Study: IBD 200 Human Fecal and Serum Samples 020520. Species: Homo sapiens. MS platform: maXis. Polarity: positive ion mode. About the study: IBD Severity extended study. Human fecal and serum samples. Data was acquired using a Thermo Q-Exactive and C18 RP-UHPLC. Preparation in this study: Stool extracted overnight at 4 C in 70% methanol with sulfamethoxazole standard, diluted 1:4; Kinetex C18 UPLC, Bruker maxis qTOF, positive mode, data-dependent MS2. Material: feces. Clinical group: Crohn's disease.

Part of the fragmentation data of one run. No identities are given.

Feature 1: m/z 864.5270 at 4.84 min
Peak m/z,Abund
87.0455,22
89.0608,44
102.0680,25
131.0718,15
133.0863,100
146.0951,39
155.1002,31
168.1075,16
177.1134,83
190.1213,16
199.1264,26
221.1387,54
243.1528,17
265.1665,22

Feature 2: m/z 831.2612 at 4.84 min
Peak m/z,Abund
89.0608,32
117.0928,11
124.0817,26
133.0866,97
146.0944,27
155.0995,22
175.0964,15
177.1132,100
199.1255,15
221.1389,27
243.1547,30
265.1622,29
309.1924,14
397.2398,12

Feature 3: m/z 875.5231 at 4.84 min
Peak m/z,Abund
87.0445,12
89.0606,41
117.0924,16
124.0816,17
131.0723,14
133.0864,100
146.0946,20
168.1062,19
177.1130,65
190.1212,14
221.1382,49
243.1528,15
265.1653,36
309.1888,13

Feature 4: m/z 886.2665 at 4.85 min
Peak m/z,Abund
89.0601,65
133.0871,100
146.0944,30
155.1001,38
168.1058,17
175.0989,29
177.1129,96
178.1171,21
199.1264,23
221.1387,73
243.1536,19
254.1440,18
265.1646,19
309.1916,17

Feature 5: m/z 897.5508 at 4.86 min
Peak m/z,Abund
87.0448,25
89.0598,51
102.0692,23
124.0809,20
133.0867,87
146.0938,21
155.0995,28
168.1074,23
177.1131,100
199.1253,21
221.1391,52
243.1523,30
265.1662,26
309.1958,27

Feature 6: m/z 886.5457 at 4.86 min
Peak m/z,Abund
87.0445,21
89.0612,42
117.0911,30
131.0710,21
133.0870,100
146.0938,12
155.0983,15
175.0981,17
177.1131,82
190.1253,15
199.1235,20
219.1248,18
221.1396,42
243.1553,27

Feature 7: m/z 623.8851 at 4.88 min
Peak m/z,Abund
73.0282,7
80.0547,4
87.0438,4
89.0595,19
102.0674,9
124.0801,7
133.0855,17
144.0766,4
146.0929,3
177.1113,6
477.9865,5
540.0019,13
558.0110,4
622.0231,100

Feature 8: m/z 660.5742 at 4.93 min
Peak m/z,Abund
73.0295,15
80.0549,27
89.0598,81
102.0685,33
117.0920,10
124.0805,37
133.0860,100
144.0765,22
146.0927,17
166.0902,13
177.1115,49
188.1000,14
221.1367,10
265.1655,9

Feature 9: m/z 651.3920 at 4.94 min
Peak m/z,Abund
73.0283,14
87.0431,14
89.0600,38
102.0670,43
124.0805,29
133.0858,100
144.0767,32
155.0970,15
166.0901,26
175.0929,15
177.1128,61
221.1362,13
232.1299,13
254.1416,14

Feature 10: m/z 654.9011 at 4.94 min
Peak m/z,Abund
80.0549,18
89.0597,53
102.0671,32
124.0805,43
133.0863,100
144.0766,20
146.0938,20
155.0991,14
166.0894,21
168.1048,17
177.1119,75
188.1037,19
221.1389,24
232.1285,18

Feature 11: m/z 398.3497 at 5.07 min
Peak m/z,Abund
98.0968,7
396.2820,6
396.3271,100

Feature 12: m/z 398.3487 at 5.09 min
Peak m/z,Abund
98.0984,1
153.0248,1
237.1496,1
396.3280,16
398.3434,100

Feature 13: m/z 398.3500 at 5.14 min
Peak m/z,Abund
80.9479,9
98.0963,11
115.9576,10
396.3252,31
398.3454,100

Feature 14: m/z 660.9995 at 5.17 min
Peak m/z,Abund
80.0548,16
89.0606,49
102.0689,49
111.0742,12
117.0910,17
124.0819,73
133.0866,100
134.0910,11
144.0783,19
146.0949,58
155.1015,20
168.1081,20
177.1130,84
221.1405,31

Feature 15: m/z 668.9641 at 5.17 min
Peak m/z,Abund
73.0292,10
89.0602,46
102.0673,37
124.0820,59
133.0868,100
146.0943,31
155.0998,18
166.0903,13
168.1089,22
177.1142,69
178.1149,14
199.1277,12
221.1397,16
232.1280,11

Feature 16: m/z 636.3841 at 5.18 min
Peak m/z,Abund
73.0292,14
80.0560,20
89.0602,81
102.0690,45
124.0819,48
133.0866,100
144.0776,18
146.0961,31
155.1008,15
166.0903,11
168.1067,24
177.1125,52
210.1173,13
221.1380,16

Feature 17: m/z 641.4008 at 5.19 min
Peak m/z,Abund
80.0548,30
87.0450,16
89.0599,52
102.0683,61
117.0917,16
124.0815,65
131.0712,15
133.0864,100
144.0775,15
146.0947,28
155.1000,30
166.0927,14
177.1130,70
221.1370,17

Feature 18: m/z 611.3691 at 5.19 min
Peak m/z,Abund
80.0550,25
89.0605,40
102.0683,44
124.0815,58
131.0706,17
133.0870,100
144.0770,30
146.0948,50
155.0994,28
166.0897,17
168.1073,18
177.1138,40
221.1384,15
609.3386,35

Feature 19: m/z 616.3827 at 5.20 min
Peak m/z,Abund
73.0282,14
80.0548,27
89.0602,67
102.0686,39
124.0821,56
131.0689,12
133.0862,100
144.0775,21
146.0960,40
155.0992,18
166.0911,23
168.1083,13
177.1146,57
221.1394,13

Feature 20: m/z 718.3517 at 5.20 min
Peak m/z,Abund
80.0554,16
89.0604,63
102.0676,47
124.0818,50
131.0708,16
133.0862,100
144.0783,17
146.0943,32
155.1001,18
166.0912,17
168.1065,19
177.1138,52
188.1044,17
221.1383,22

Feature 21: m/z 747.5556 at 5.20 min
Peak m/z,Abund
73.0281,18
80.0549,34
87.0447,12
89.0596,71
102.0678,47
124.0813,35
133.0858,100
144.0782,24
146.0928,42
155.1006,12
166.0901,36
177.1131,37
188.1033,13
221.1376,16

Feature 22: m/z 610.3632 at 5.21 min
Peak m/z,Abund
73.0297,15
80.0550,28
87.0449,23
89.0605,67
102.0676,43
124.0812,78
133.0873,100
144.0760,16
146.0946,45
155.1013,19
166.0916,19
168.1093,20
177.1127,75
190.1193,13

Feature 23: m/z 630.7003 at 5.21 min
Peak m/z,Abund
73.0294,26
80.0553,32
87.0459,22
89.0603,78
102.0685,65
124.0816,58
133.0867,100
144.0795,18
146.0947,70
155.1001,28
166.0919,15
177.1139,52
188.1063,14
221.1386,23

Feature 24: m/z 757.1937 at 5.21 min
Peak m/z,Abund
89.0603,33
102.0686,22
117.0922,10
124.0814,28
133.0869,100
134.0895,7
146.0957,28
155.1015,12
168.1069,17
175.0974,10
177.1123,51
188.1042,15
199.1255,16
221.1370,24

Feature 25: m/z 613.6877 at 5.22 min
Peak m/z,Abund
73.0284,18
80.0550,11
87.0450,8
89.0600,38
102.0676,44
124.0814,43
133.0868,100
144.0775,8
146.0939,27
155.0984,10
177.1141,31
188.1033,10
221.1441,11
265.1686,11

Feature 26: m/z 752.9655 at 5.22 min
Peak m/z,Abund
80.0559,15
89.0613,51
102.0675,31
117.0917,25
124.0811,44
131.0693,14
133.0872,100
144.0784,16
146.0953,44
155.1008,22
168.1087,26
177.1132,69
221.1393,26
265.1651,17

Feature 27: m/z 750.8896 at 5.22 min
Peak m/z,Abund
87.0430,18
89.0602,78
102.0684,42
124.0822,42
133.0876,100
144.0783,21
146.0951,56
155.0995,21
168.1065,40
177.1127,76
190.1230,23
210.1154,24
221.1392,31
265.1628,17

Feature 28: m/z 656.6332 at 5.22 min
Peak m/z,Abund
73.0286,25
80.0552,37
87.0452,19
89.0606,100
102.0687,50
117.0916,11
124.0810,45
133.0874,97
144.0782,18
146.0942,26
166.0878,13
177.1137,36
188.1033,16
221.1398,10

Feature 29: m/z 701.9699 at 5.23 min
Peak m/z,Abund
80.0545,23
87.0437,20
89.0601,49
102.0678,32
117.0926,16
124.0812,51
133.0872,100
146.0949,37
155.1000,38
166.0908,19
168.1089,18
177.1139,76
188.1046,20
221.1394,16

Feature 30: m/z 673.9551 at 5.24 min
Peak m/z,Abund
80.0547,15
87.0443,12
89.0600,46
102.0691,37
117.0934,11
124.0815,56
133.0869,100
146.0945,35
155.0997,18
166.0911,21
168.1076,15
177.1138,52
188.1043,12
221.1372,28

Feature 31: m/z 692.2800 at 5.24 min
Peak m/z,Abund
80.0555,16
87.0450,19
89.0607,64
102.0682,24
124.0806,44
133.0872,100
146.0952,35
155.0989,15
168.1089,15
177.1142,70
188.1035,17
221.1387,31
232.1289,14
265.1667,15

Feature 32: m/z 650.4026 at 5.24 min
Peak m/z,Abund
73.0285,21
87.0453,14
89.0610,58
102.0684,46
124.0817,57
133.0865,100
144.0788,23
146.0941,27
155.0987,12
166.0907,18
168.1074,14
177.1134,53
199.1269,21
221.1395,22

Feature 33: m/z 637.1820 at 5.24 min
Peak m/z,Abund
73.0299,9
80.0546,28
87.0442,15
89.0607,54
102.0674,48
124.0827,51
133.0872,100
134.0905,12
146.0943,49
155.0986,12
168.1095,12
175.0977,13
177.1133,36
221.1402,19

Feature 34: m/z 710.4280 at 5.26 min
Peak m/z,Abund
73.0292,14
89.0604,45
102.0684,29
117.0916,10
124.0809,42
133.0862,100
144.0775,12
146.0934,38
155.0993,13
166.0907,19
168.1042,16
177.1133,64
188.1052,15
221.1406,28

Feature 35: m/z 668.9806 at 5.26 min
Peak m/z,Abund
73.0286,17
80.0550,20
87.0456,15
89.0603,62
102.0679,36
124.0818,67
131.0718,14
133.0868,100
144.0778,19
146.0941,25
166.0916,16
177.1132,46
188.1053,12
221.1393,17

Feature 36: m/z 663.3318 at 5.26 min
Peak m/z,Abund
80.0554,33
87.0453,36
89.0600,65
102.0682,59
117.0916,24
124.0810,60
133.0868,100
146.0940,32
155.1011,25
166.0918,17
168.1072,23
177.1116,61
190.1216,20
221.1382,38

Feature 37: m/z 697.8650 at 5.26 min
Peak m/z,Abund
73.0283,12
80.0546,13
87.0447,21
89.0601,43
102.0681,47
124.0802,38
133.0872,100
146.0951,36
155.1006,13
166.0918,22
168.1074,19
175.0980,15
177.1130,69
188.1048,15

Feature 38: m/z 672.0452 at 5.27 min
Peak m/z,Abund
80.0558,11
87.0427,15
89.0602,82
102.0684,56
124.0814,68
133.0870,100
146.0974,21
166.0893,18
175.0941,11
177.1126,69
188.1046,21
190.1242,14
199.1273,24
221.1392,28

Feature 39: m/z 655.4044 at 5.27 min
Peak m/z,Abund
73.0288,29
87.0444,14
89.0603,80
102.0681,40
117.0945,11
124.0815,74
133.0874,100
144.0790,23
146.0951,49
155.1006,14
177.1117,36
178.1170,13
221.1386,25
265.1691,11

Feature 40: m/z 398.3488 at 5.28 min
Peak m/z,Abund
98.0967,4
398.3433,100

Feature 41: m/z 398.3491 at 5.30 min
Peak m/z,Abund
98.0972,100

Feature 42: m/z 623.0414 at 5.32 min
Peak m/z,Abund
89.0596,5
289.9446,7
331.9548,9
351.9627,8
393.9739,17
413.9750,10
415.9742,13
455.9910,19
457.9808,5
475.9953,19
477.9908,42
540.0073,100
541.0114,12
558.0146,31

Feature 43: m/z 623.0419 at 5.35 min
Peak m/z,Abund
289.9469,5
331.9533,11
351.9595,7
393.9701,18
413.9805,8
415.9737,13
455.9882,18
457.9818,5
475.9947,19
477.9881,41
478.9882,5
540.0064,100
541.0078,13
558.0176,34

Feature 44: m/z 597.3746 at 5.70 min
Peak m/z,Abund
124.0774,1
126.0905,2
180.1027,100
181.1058,12
303.1708,4
305.1860,10
306.1888,1

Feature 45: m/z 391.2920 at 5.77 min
Peak m/z,Abund
93.0706,39
105.0695,40
107.0870,59
119.0869,72
121.1016,41
145.1014,68
147.1183,100
161.1331,61
199.1499,49
201.1647,69
215.1802,46
309.2580,53
327.2692,43
355.2634,46

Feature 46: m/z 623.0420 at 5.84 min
Peak m/z,Abund
331.9552,8
351.9621,7
393.9710,20
395.9717,6
413.9790,12
415.9747,16
455.9862,19
457.9835,8
475.9946,16
477.9895,41
478.9852,6
540.0069,100
541.0110,10
558.0154,35

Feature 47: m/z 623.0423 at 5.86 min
Peak m/z,Abund
331.9547,10
351.9622,7
393.9704,15
413.9777,13
415.9718,14
455.9898,14
457.9843,5
475.9981,18
477.9904,34
478.9967,5
540.0067,96
541.0089,8
558.0175,33
623.0338,100

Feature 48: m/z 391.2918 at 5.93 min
Peak m/z,Abund
107.0860,24
133.1026,21
145.1021,100
147.1179,28
149.1334,28
159.1179,21
199.1492,36
201.1648,26
213.1650,27
215.1807,23
227.1808,21
309.2586,79
337.2532,19
355.2637,35

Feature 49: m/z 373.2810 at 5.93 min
Peak m/z,Abund
95.0868,20
105.0703,25
107.0859,29
119.0869,29
121.1018,28
133.1027,28
145.1029,100
147.1176,33
149.1330,31
161.1342,24
199.1485,28
201.1632,30
213.1650,21
309.2599,35

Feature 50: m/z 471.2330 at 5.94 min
Peak m/z,Abund
80.9493,4
163.0733,3
191.0734,4
209.0774,5
413.2680,31
414.2673,10
429.2337,9
429.7371,3
435.2466,100
436.2529,22
437.2574,3
447.2438,11
453.2636,3
465.2567,4

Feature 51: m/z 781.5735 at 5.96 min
Peak m/z,Abund
245.1543,3
309.2589,27
310.2640,5
337.2536,7
338.2526,5
355.2639,46
356.2666,18
357.2726,3
373.2744,100
374.2786,31
375.2788,3
391.2849,46
392.2863,12
393.2910,3

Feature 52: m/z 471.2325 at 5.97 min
Peak m/z,Abund
80.9470,7
147.1189,5
413.2708,24
414.2680,6
429.2329,8
433.2307,5
435.2488,100
436.2478,19
437.2548,5
447.2346,5
465.2555,6
469.2343,4

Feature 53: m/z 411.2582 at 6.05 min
Peak m/z,Abund
93.0703,85
119.0854,96
145.1037,69
325.2542,100
409.1944,78

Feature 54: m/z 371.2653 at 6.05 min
Peak m/z,Abund
105.0706,16
107.0877,14
119.0869,23
133.1043,16
143.0862,11
145.1016,32
147.1177,100
159.1196,18
161.1317,12
185.1309,14
197.1307,15
199.1497,39
213.1663,16
325.2527,49

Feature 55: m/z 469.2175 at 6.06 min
Peak m/z,Abund
80.9482,25
82.9481,7
209.0786,5
309.1301,9
411.2526,34
412.2517,9
427.2116,15
428.2115,6
431.2695,6
433.2329,100
434.2368,32
435.2451,17
445.2254,37
446.2282,6

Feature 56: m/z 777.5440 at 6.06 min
Peak m/z,Abund
159.1199,2
325.2548,19
326.2611,6
353.2504,9
354.2545,3
355.2668,4
371.2600,100
372.2619,27
373.2739,14
374.2713,3
389.2692,18
390.2742,5
391.2873,3
411.2538,3

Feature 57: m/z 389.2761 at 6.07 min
Peak m/z,Abund
105.0704,18
119.0857,16
133.1014,16
145.1019,57
147.1177,100
157.1021,18
159.1175,23
197.1336,17
199.1490,34
211.1496,16
213.1648,29
307.2432,23
325.2540,49
335.2382,16

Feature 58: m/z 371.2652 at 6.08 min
Peak m/z,Abund
105.0721,24
119.0880,25
133.1039,16
143.0890,19
145.1021,66
147.1180,100
157.1023,14
159.1189,22
171.1234,16
197.1341,36
199.1499,25
213.1646,29
307.2428,21
325.2517,37

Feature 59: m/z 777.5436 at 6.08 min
Peak m/z,Abund
80.0587,6
121.0656,5
325.2511,18
326.2618,8
353.2487,9
354.2507,11
355.2646,13
371.2585,100
372.2610,25
389.2713,21
390.2711,9
392.2836,9
425.2249,5
437.1970,18

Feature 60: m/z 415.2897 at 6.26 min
Peak m/z,Abund
81.0721,8
109.1022,9
119.0846,10
121.1011,12
135.1176,16
147.1172,7
161.1318,7
163.1509,6
175.1467,6
215.1773,6
247.1680,6
248.1724,6
357.2774,8
415.2839,100
